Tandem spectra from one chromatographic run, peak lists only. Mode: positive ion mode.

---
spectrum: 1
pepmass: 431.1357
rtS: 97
mz: [127.9892, 135.9601, 153.0024, 155.0301, 168.9943, 190.1271, 192.9413, 200.0068, 206.0137, 214.0477, 225.0216, 225.1398, 226.0235, 239.1270, 243.0300, 244.0383, 245.0629, 249.1051, 261.0387, 270.0682, 279.0565, 286.9142, 292.8536, 295.9949, 304.0132, 318.1693, 334.8955, 355.1937]
rel_int: [118, 110, 110, 122, 118, 113, 123, 110, 111, 111, 517, 118, 113, 113, 385, 188, 135, 118, 1000, 144, 163, 118, 116, 115, 111, 113, 120, 120]

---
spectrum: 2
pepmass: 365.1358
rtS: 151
mz: [98.9185, 117.0331, 129.9757, 132.9979, 151.0049, 169.0512, 185.0193, 187.0233, 189.0079, 189.0896, 192.0145, 198.9959, 205.1642, 207.0361, 214.0475, 217.0826, 225.1336, 235.0499, 243.1041, 300.1436, 315.1200, 323.1977, 324.1499, 325.2137, 328.1922, 349.3177, 362.3695, 365.1357]
rel_int: [113, 104, 121, 126, 125, 138, 130, 118, 104, 135, 109, 178, 104, 113, 115, 113, 125, 115, 161, 106, 154, 125, 111, 144, 116, 147, 111, 1000]

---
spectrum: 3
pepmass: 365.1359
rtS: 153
mz: [46.9616, 121.0737, 127.0600, 144.9796, 149.0914, 159.0806, 162.9751, 163.0791, 164.0044, 170.9974, 184.0778, 184.1668, 187.0289, 198.9689, 203.0233, 203.8682, 205.0307, 210.0246, 211.1004, 237.1670, 249.0268, 261.1566, 269.0371, 321.1548, 323.1620, 325.2190, 350.3442, 365.1359]
rel_int: [108, 107, 112, 110, 108, 112, 134, 129, 118, 173, 112, 108, 125, 195, 123, 121, 151, 125, 116, 142, 108, 136, 107, 167, 112, 204, 108, 1000]

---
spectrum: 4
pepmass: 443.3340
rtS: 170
mz: [91.0531, 110.0725, 115.0760, 158.9716, 159.1206, 163.1501, 175.1473, 177.1061, 195.0787, 217.0447, 224.9579, 229.0819, 241.0457, 248.0739, 252.1354, 280.9655, 283.0518, 313.1374, 328.2465, 329.2339, 332.1873, 342.1734, 383.0519, 399.2797, 399.3274, 441.3011, 441.3444, 443.3354]
rel_int: [73, 109, 81, 91, 88, 71, 76, 96, 77, 71, 94, 75, 86, 80, 70, 70, 68, 99, 71, 78, 80, 71, 73, 82, 72, 87, 84, 1000]

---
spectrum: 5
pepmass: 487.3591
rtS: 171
mz: [123.1138, 157.0163, 168.9747, 171.1131, 175.1487, 195.8735, 201.1582, 203.1450, 247.8610, 248.0457, 311.1245, 311.2157, 311.2928, 313.2739, 313.3514, 316.9861, 321.2353, 327.2272, 338.0566, 341.1960, 351.2469, 363.1686, 415.3538, 447.3261, 461.3116, 469.1618, 485.4200, 487.3604]
rel_int: [39, 46, 43, 44, 46, 60, 42, 45, 45, 44, 43, 41, 73, 40, 47, 43, 73, 83, 47, 43, 50, 41, 41, 42, 40, 46, 40, 1000]

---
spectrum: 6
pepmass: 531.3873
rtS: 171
mz: [132.9911, 185.0065, 194.1026, 225.0801, 228.1052, 251.1988, 263.1937, 264.9380, 276.2476, 290.0877, 290.8873, 293.1529, 293.2142, 296.0905, 321.1866, 328.2248, 350.8203, 361.0315, 362.0179, 366.1445, 370.0267, 401.3597, 403.0898, 416.3631, 467.4111, 488.3412, 498.3411, 531.3886]
rel_int: [61, 55, 67, 51, 64, 56, 50, 54, 67, 52, 53, 51, 51, 83, 48, 55, 60, 52, 48, 65, 51, 56, 53, 52, 52, 49, 56, 1000]

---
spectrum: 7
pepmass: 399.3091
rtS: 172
mz: [95.0876, 97.1062, 107.0847, 109.1037, 116.9861, 121.1005, 123.1162, 142.0813, 149.1320, 153.0270, 160.9891, 163.1476, 169.0161, 173.1342, 177.1638, 178.1632, 185.0092, 193.0159, 203.1753, 205.0182, 232.1398, 243.1086, 273.1541, 284.2537, 333.8269, 357.2458, 397.2916, 399.3080]
rel_int: [108, 63, 97, 167, 61, 106, 113, 61, 171, 63, 61, 76, 106, 62, 64, 63, 82, 64, 70, 62, 71, 71, 73, 88, 83, 77, 83, 1000]

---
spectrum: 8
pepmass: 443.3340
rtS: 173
mz: [109.1042, 133.0990, 138.9078, 144.1048, 162.1186, 174.0981, 178.9786, 179.0744, 184.8932, 185.0444, 189.0078, 225.0832, 229.0970, 231.0387, 234.0061, 269.2293, 274.0648, 301.2227, 321.0691, 325.3180, 327.2232, 330.1219, 340.1248, 373.1700, 385.2922, 389.3529, 441.2928, 443.3353]
rel_int: [53, 51, 62, 61, 70, 53, 67, 60, 60, 61, 52, 54, 55, 51, 55, 76, 77, 67, 55, 52, 105, 59, 56, 58, 58, 61, 57, 1000]

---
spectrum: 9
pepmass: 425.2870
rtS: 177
mz: [116.9902, 117.9640, 128.0184, 131.0134, 131.1067, 132.0004, 146.0127, 163.0764, 167.0381, 173.0121, 174.9890, 178.9838, 187.0424, 188.1096, 189.0039, 189.0377, 191.1067, 201.0228, 221.0840, 225.0413, 237.1177, 294.1146, 296.1315, 299.9853, 347.8739, 361.1976, 383.2247, 425.2868]
rel_int: [83, 78, 71, 88, 78, 71, 70, 67, 81, 142, 114, 71, 68, 70, 103, 68, 68, 70, 100, 75, 76, 72, 72, 77, 70, 81, 70, 1000]

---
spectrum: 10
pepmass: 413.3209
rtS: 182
mz: [134.9974, 136.0433, 143.9805, 165.1669, 174.1450, 184.8846, 184.9252, 185.1361, 189.1031, 189.1469, 195.0063, 195.0312, 203.2212, 215.2676, 216.0090, 277.2790, 295.1265, 302.1752, 311.1663, 341.2988, 352.8258, 365.1445, 371.1431, 395.1868, 410.4759, 411.3710, 411.4894, 413.3195]
rel_int: [84, 106, 110, 92, 91, 94, 114, 83, 106, 94, 84, 87, 91, 83, 91, 83, 83, 91, 83, 86, 107, 103, 92, 106, 181, 132, 182, 1000]

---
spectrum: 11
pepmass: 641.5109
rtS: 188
mz: [127.1539, 158.9650, 169.0469, 172.9954, 196.9737, 222.1373, 225.9366, 239.0591, 242.8481, 261.0919, 263.2354, 299.2901, 300.8534, 315.2294, 321.2291, 326.8036, 337.2661, 338.2647, 339.2905, 359.2481, 417.1825, 451.2484, 455.4044, 492.5403, 612.1884, 633.3537, 638.5071, 641.5123]
rel_int: [61, 57, 58, 52, 56, 67, 52, 78, 55, 53, 61, 61, 52, 61, 53, 52, 129, 57, 80, 87, 53, 53, 59, 58, 56, 60, 53, 1000]

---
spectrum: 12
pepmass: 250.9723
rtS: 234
mz: [64.0751, 95.9732, 98.9638, 107.0849, 113.9648, 114.9654, 115.9595, 115.9936, 116.9711, 131.9783, 133.9701, 134.9688, 138.9623, 142.0313, 159.8960, 161.0972, 178.9158, 190.9272, 200.7915, 201.8676, 204.9419, 206.8888, 207.8834, 212.2335, 213.8838, 219.8706, 227.8947, 231.8940]
rel_int: [99, 88, 96, 91, 156, 102, 1000, 112, 131, 102, 463, 85, 90, 104, 109, 94, 99, 170, 96, 88, 99, 88, 94, 99, 98, 90, 106, 120]

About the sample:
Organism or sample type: Homo sapiens
Instrument: maXis
Study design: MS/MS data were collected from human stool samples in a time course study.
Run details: material: stool; method: maXis instrument, MS/MS
Dataset: Human Stool Study from Human Stool
